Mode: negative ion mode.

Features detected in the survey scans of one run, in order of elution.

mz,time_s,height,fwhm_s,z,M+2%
178.983,4,1.2e1,5,-,-
469.777,4,5.1e0,5,-,-
263.863,5,9.1e0,4,-,-
118.994,6,8.1e0,4,-,-
100.925,6,4.1e0,5,-,-
183.014,7,1.6e1,7,-,-
218.860,7,7.1e0,6,-,-
190.929,7,2.1e1,8,-,-
105.932,7,4.1e0,3,-,-
206.977,8,2.0e1,7,-,-
173.871,8,1.7e1,8,-,-
134.987,9,1.2e1,2,-,-
128.927,10,5.1e0,3,-,-
145.928,10,5.1e0,4,-,-
103.922,11,9.4e0,4,-,-
229.022,11,4.1e0,5,-,-
183.018,11,1.3e1,4,-,-
455.781,11,2.0e0,4,-,-
146.944,12,1.6e1,4,-,-
134.985,12,1.2e1,3,-,-
151.926,12,2.0e0,4,-,-
130.889,12,2.0e0,5,-,-
132.869,13,6.1e0,7,-,-
114.949,14,2.0e0,5,-,-
660.684,14,2.0e0,4,-,-
263.869,15,9.1e0,5,-,-
104.923,15,5.4e0,3,-,-
496.736,15,5.1e0,5,-,-
146.936,16,1.3e1,5,-,-
100.933,16,7.1e0,4,-,-
134.866,16,5.1e0,5,-,-
105.941,16,3.0e0,5,-,-
190.927,17,1.9e1,6,-,-
218.874,17,8.1e0,5,-,-
136.919,17,2.0e0,3,-,-
118.997,18,6.1e0,4,-,-
146.888,18,3.8e0,4,-,-
183.015,19,1.3e1,6,-,-
190.869,19,2.0e0,4,-,-
217.862,19,8.1e0,3,-,-
159.893,20,7.2e0,10,-,-
134.865,20,7.3e0,3,-,-
162.921,20,3.0e0,3,-,-
116.928,21,1.7e1,12,-,-
118.993,21,9.1e0,5,-,-
307.859,21,3.0e0,2,-,-
144.890,22,4.1e0,3,-,-
136.873,22,4.1e0,4,-,-
146.942,23,1.9e1,7,-,-
500.754,23,2.0e0,6,-,-
190.926,24,1.4e1,6,-,-
350.842,24,3.0e0,3,-,-
117.924,25,3.4e0,3,-,-
611.141,26,3.0e0,4,-,-
206.972,26,2.4e1,6,-,-
146.895,26,3.0e0,5,-,-
500.754,26,2.0e0,6,-,-
178.981,27,1.1e1,5,-,-
218.870,27,8.1e0,6,-,-
103.919,27,1.2e1,6,-,-
102.949,28,2.6e1,6,-,-
156.896,28,5.1e0,4,-,-
162.984,29,1.4e1,5,-,-
178.975,29,1.2e1,6,-,-
162.888,29,8.1e0,10,-,-
150.913,29,7.1e0,2,-,-
352.863,29,5.1e0,4,-,-
254.830,29,2.0e0,3,-,-
146.935,29,1.8e1,5,-,-
134.864,30,5.1e0,6,-,-
379.787,30,3.0e0,4,-,-
118.991,30,1.1e1,4,-,-
620.025,30,4.1e0,3,-,-
129.931,31,3.0e0,4,-,-
147.941,31,2.0e0,5,-,-
379.787,32,3.0e0,4,-,-
145.930,32,7.3e0,3,-,-
188.886,32,2.0e0,5,-,-
134.990,33,1.4e1,3,-,-
129.878,33,3.0e0,4,-,-
180.899,33,6.7e0,10,-,-
102.950,35,2.5e1,12,-,-
262.864,35,8.1e0,5,-,-
136.862,35,3.0e0,4,-,-
206.973,35,2.2e1,8,-,-
469.773,36,5.6e0,9,-,-
146.941,37,1.4e1,6,-,-
158.892,38,7.9e0,3,-,-
101.942,39,5.1e0,5,-,-
118.993,40,1.7e1,3,-,-
183.015,40,1.3e1,6,-,-
162.986,40,2.2e1,4,-,-
958.818,43,3.0e1,3,1,-
786.795,43,2.6e1,2,1,71
427.919,43,3.9e1,3,-,-
535.863,43,3.4e1,4,-,-
842.860,43,3.3e1,2,-,-
1219.748,43,2.7e1,3,-,-
773.805,43,2.2e1,2,-,-
659.819,43,1.6e1,3,-,-
792.787,44,3.4e1,4,-,-
772.797,44,1.9e1,3,-,-
804.767,44,1.7e1,4,-,-
790.774,44,1.4e1,3,-,-
284.129,50,3.1e1,6,-,-
355.088,52,3.9e1,4,-,-
153.998,53,2.7e1,4,-,-
129.021,53,2.0e1,4,-,-
107.992,54,4.5e1,4,-,-
179.054,55,4.1e1,3,-,-
913.255,57,3.5e1,2,-,-
805.982,58,4.2e1,4,-,-
648.107,58,2.3e1,4,-,-
572.903,58,2.8e1,4,-,-
360.716,59,3.7e1,4,-,-
526.912,59,3.1e1,5,-,-
607.072,59,3.0e1,2,-,-
649.871,59,2.6e1,6,-,-
186.858,59,1.4e1,8,-,-
549.908,60,2.2e1,6,-,-
685.838,60,2.1e1,6,-,-
457.007,60,2.0e1,4,-,-
564.872,60,1.5e1,4,-,-
1108.881,60,1.2e1,3,-,-
549.039,60,3.5e1,8,-,-
145.062,60,2.3e1,7,-,-
495.977,61,3.6e1,4,-,-
514.961,61,1.7e1,3,-,-
617.955,61,3.1e1,4,-,-
245.044,61,2.1e1,4,-,-
783.831,61,2.0e1,5,-,-
700.957,62,2.6e1,3,-,-
239.908,62,8.1e0,5,-,-
247.839,62,3.7e1,7,-,-
495.989,62,2.7e1,5,-,-
624.871,62,1.2e1,4,-,-
785.796,62,1.2e1,3,-,-
515.937,62,7.4e0,5,-,-
358.028,63,3.0e1,6,-,-
189.002,63,1.5e1,3,-,-
129.018,63,1.3e1,4,-,-
504.163,63,1.2e1,4,-,-
492.977,63,1.7e1,6,-,-
383.763,63,1.7e1,6,-,-
643.165,63,1.7e1,4,-,-
600.931,63,1.2e1,5,-,-
128.037,63,9.5e0,4,-,-
248.845,64,3.5e1,4,-,-
775.027,64,1.6e1,5,-,-
163.059,64,1.3e1,4,-,-
142.996,64,2.3e1,11,-,-
152.894,64,1.7e1,4,-,-
501.976,64,1.4e1,4,-,-
247.842,65,3.7e1,5,-,-
195.035,65,1.6e1,4,-,-
112.987,65,1.4e1,4,-,-
101.024,65,9.1e0,7,-,-
251.942,66,1.7e1,5,-,-
452.136,66,8.1e0,4,-,-
551.909,66,7.1e0,4,-,-
345.909,67,2.1e1,3,-,-
620.977,67,1.3e1,4,-,-
476.987,67,2.2e1,3,-,-
135.030,67,5.3e0,6,-,-
268.903,68,7.1e0,3,-,-
436.038,68,4.1e1,7,1,-
602.123,68,1.6e1,5,-,-
284.906,68,9.2e0,4,-,-
163.065,69,8.5e0,5,-,-
742.125,69,5.4e0,5,-,-
620.007,70,1.5e1,6,-,-
277.870,70,9.0e0,3,-,-
152.895,70,2.2e1,4,-,-
112.992,70,1.4e1,4,-,-
618.974,70,1.1e1,6,-,-
224.880,71,1.1e1,4,-,-
425.024,72,2.2e1,4,-,-
145.060,72,2.0e1,7,-,-
266.946,72,7.1e0,4,-,-
111.006,72,7.1e0,7,-,-
209.886,72,5.1e0,4,-,-
557.941,73,2.6e1,3,-,-
358.025,73,2.2e1,5,-,-
142.943,73,3.0e0,4,-,-
127.048,73,1.2e1,8,-,-
535.044,74,2.4e1,5,-,-
295.892,74,1.1e1,5,-,-
167.882,74,7.1e0,5,-,-
344.035,74,2.7e1,3,-,-
172.958,74,7.1e0,7,-,-
618.958,75,1.8e1,3,-,-
143.000,75,1.4e1,4,-,-
151.893,75,7.2e0,5,-,-
152.901,77,1.8e1,10,-,-
561.944,77,5.1e0,4,-,-
492.945,77,2.6e1,3,-,-
781.221,77,2.4e1,4,-,-
172.001,77,4.1e0,4,-,-
887.003,78,4.3e1,2,-,-
152.896,78,2.1e1,8,-,-
543.958,78,1.7e1,4,-,-
851.046,78,8.5e0,4,-,-
459.968,78,6.1e0,3,-,-
605.188,79,4.1e1,2,-,-
767.066,79,4.0e1,3,1,-
163.060,79,1.7e1,3,-,-
682.000,79,1.6e1,3,-,-
101.024,79,9.3e0,5,-,-
137.009,79,3.9e1,30,-,-
805.015,79,1.2e1,4,-,-
563.915,79,6.4e0,5,-,-
115.004,80,1.4e1,8,-,-
540.055,80,6.1e0,4,-,-
288.067,80,3.8e1,5,-,-
668.062,80,1.3e1,3,-,-
133.012,80,1.0e1,7,-,-
128.032,81,3.0e1,6,-,-
145.058,81,2.3e1,7,-,-
436.039,81,4.4e1,5,-,-
267.901,81,1.0e1,4,-,-
145.011,82,8.1e0,8,-,-
167.022,82,4.5e1,6,-,-
102.953,83,7.1e0,5,-,-
103.921,83,6.2e0,4,-,-
363.988,83,5.8e0,6,-,-
111.002,83,3.0e0,6,-,-
764.029,83,1.1e1,5,-,-
133.017,83,5.4e0,3,-,-
617.942,84,8.1e0,5,-,-
618.988,84,8.3e0,4,-,-
720.995,84,8.1e0,4,-,-
185.062,84,4.1e0,2,-,-
436.033,85,3.9e1,8,-,-
330.035,85,3.9e1,5,-,-
437.053,85,1.0e1,4,-,-
704.016,86,2.3e1,6,-,-
456.948,86,1.5e1,4,-,-
354.989,86,1.5e1,4,-,-
261.083,86,6.1e0,4,-,-
255.087,87,2.8e1,5,-,-
146.049,87,1.3e1,5,-,-
1013.090,87,5.1e0,3,-,-
764.019,87,2.6e1,5,-,-
535.026,87,8.1e0,4,-,-
116.016,87,7.2e0,4,-,-
718.958,87,6.8e0,4,-,-
627.925,87,4.1e0,8,-,-
273.094,88,3.5e1,4,-,-
230.951,88,2.3e1,6,-,-
817.969,88,1.3e1,5,-,-
819.969,88,9.1e0,4,-,-
166.093,88,8.9e0,5,-,-
788.014,88,5.1e0,3,-,-
345.039,88,3.8e1,7,-,-
689.065,88,1.9e1,3,-,-
145.056,88,1.7e1,5,-,-
127.052,88,1.5e1,12,-,-
706.030,88,1.3e1,4,-,-
639.121,88,1.3e1,4,-,-
242.073,88,1.1e1,4,-,-
437.040,88,9.1e0,3,-,-
167.048,89,2.0e1,6,-,-
442.004,89,1.9e1,2,-,-
289.066,89,9.1e0,4,-,-
336.049,89,9.1e0,4,-,-
102.947,89,9.1e0,4,-,-
743.013,89,6.1e0,6,-,-
173.011,89,4.1e0,6,-,-
314.997,89,3.3e1,2,-,-
356.999,89,1.7e1,4,-,-
1024.108,89,5.1e0,4,-,-
259.018,89,5.1e0,7,-,-
116.021,89,4.8e0,4,-,-
705.026,90,3.1e1,3,-,-
377.042,90,1.3e1,6,-,-
146.046,90,1.1e1,3,-,-
171.041,90,8.1e0,4,-,-
803.970,90,7.1e0,4,-,-
970.166,91,1.4e1,6,-,-
1023.086,91,1.2e1,4,-,-
813.961,91,6.1e0,4,-,-
420.109,91,3.0e0,5,-,-
1023.121,91,9.1e0,4,-,-
297.118,92,1.4e1,3,-,-
913.254,92,1.3e1,7,-,-
662.091,93,2.8e1,3,1,-
760.063,93,1.9e1,7,-,-
452.143,93,2.0e1,3,-,-
593.971,93,1.2e1,3,-,-
143.003,94,1.1e1,5,-,-
102.949,94,1.3e1,6,-,-
111.006,95,1.2e1,6,-,-
142.993,95,6.1e0,5,-,-
133.051,96,3.0e1,4,-,-
134.861,96,4.1e0,4,-,-
763.220,96,1.1e1,4,-,-
307.082,96,1.0e1,4,-,-
133.048,98,1.8e1,4,-,-
191.021,98,8.1e0,4,-,-
234.932,99,1.0e1,5,-,-
127.045,99,4.1e0,4,-,-
111.010,100,7.1e0,5,-,-
137.011,100,3.5e1,4,-,-
170.944,100,1.0e1,7,-,-
565.048,101,3.7e1,9,-,-
196.951,101,3.1e1,5,-,-
297.963,101,3.0e1,5,-,-
515.952,102,3.5e1,3,-,-
115.005,102,3.0e1,5,-,-
466.886,102,6.1e0,3,-,-
152.894,102,5.8e0,4,-,-
422.020,102,4.4e1,4,-,-
445.945,102,3.1e1,4,-,-
115.002,102,3.0e1,7,-,-
266.889,102,1.6e1,4,-,-
483.894,102,7.1e0,4,-,-
177.890,102,4.3e0,4,-,-
465.898,102,4.1e0,4,-,-
381.899,103,1.8e1,6,-,-
318.992,103,1.5e1,5,-,-
162.899,103,8.1e0,4,-,-
346.982,103,7.1e0,4,-,-
196.955,104,3.6e1,5,-,-
126.950,104,1.5e1,7,-,-
314.012,104,9.1e0,4,-,-
151.952,104,9.1e0,6,-,-
913.273,105,2.9e1,5,-,-
162.892,105,1.2e1,3,-,-
552.996,105,1.1e1,3,-,-
500.101,106,3.7e1,3,-,-
554.050,106,9.1e0,5,-,-
631.174,107,4.3e1,4,-,-
304.064,107,1.2e1,4,-,-
156.890,107,7.1e0,3,-,-
382.022,107,1.3e1,5,-,-
116.926,108,2.3e1,4,-,-
170.044,108,5.1e0,5,-,-
102.950,108,1.2e1,9,-,-
144.065,109,9.1e0,4,-,-
143.039,109,5.1e0,5,-,-
102.059,109,1.2e1,3,-,-
172.060,109,4.9e0,4,-,-
118.991,109,4.1e0,3,-,-
120.998,110,3.2e1,7,-,-
145.058,110,8.4e0,5,-,-
621.051,110,4.1e0,4,-,-
281.123,110,4.1e0,5,-,-
120.995,111,3.5e1,5,-,-
183.022,111,1.1e1,4,-,-
130.054,111,9.1e0,3,-,-
1207.352,111,1.8e1,4,-,-
239.051,111,5.2e0,4,-,-
110.025,112,5.1e0,5,-,-
341.100,112,1.5e1,3,-,-
673.042,112,1.0e1,4,-,-
112.986,112,5.1e0,7,-,-
385.135,113,2.2e1,3,-,-
1242.410,113,4.1e0,3,-,-
631.167,113,4.1e1,5,-,-
180.067,113,3.8e1,3,-,-
615.147,113,2.2e1,3,-,-
482.105,113,2.1e1,4,-,-
358.991,113,1.9e1,5,-,-
359.992,113,1.6e1,3,-,-
424.019,113,8.5e0,6,-,-
127.052,113,5.1e0,5,-,-
582.159,113,5.1e0,5,-,-
650.109,114,2.4e1,5,-,-
272.090,114,2.3e1,9,-,-
318.073,114,2.1e1,3,-,-
702.010,114,1.6e1,3,-,-
662.060,114,1.4e1,4,-,-
718.983,114,9.1e0,6,-,-
254.076,114,8.1e0,8,-,-
633.109,114,3.1e1,4,-,-
117.017,114,1.8e1,4,-,-
116.930,114,1.7e1,6,-,-
620.033,114,1.3e1,9,-,-
703.961,114,7.1e0,4,-,-
344.036,115,3.7e1,5,-,-
669.198,115,2.3e1,5,-,-
100.041,115,1.3e1,3,-,-
703.013,115,1.3e1,3,-,-
781.206,116,5.1e0,3,-,-
739.205,116,8.1e0,5,-,-
1547.484,116,7.1e0,3,-,-
565.047,117,2.5e1,4,-,-
179.057,117,8.1e0,8,-,-
911.255,117,3.4e1,4,-,-
662.084,117,7.1e0,3,-,-
220.058,118,6.1e0,4,-,-
130.087,119,3.1e1,2,-,-
183.018,119,1.3e1,6,-,-
777.239,119,2.3e1,2,-,-
698.091,120,1.3e1,3,-,-
1007.797,120,6.1e0,3,-,-
773.202,121,8.3e0,3,-,-
103.918,121,7.1e0,3,-,-
479.036,122,2.0e1,3,-,-
700.122,122,1.7e1,3,-,-
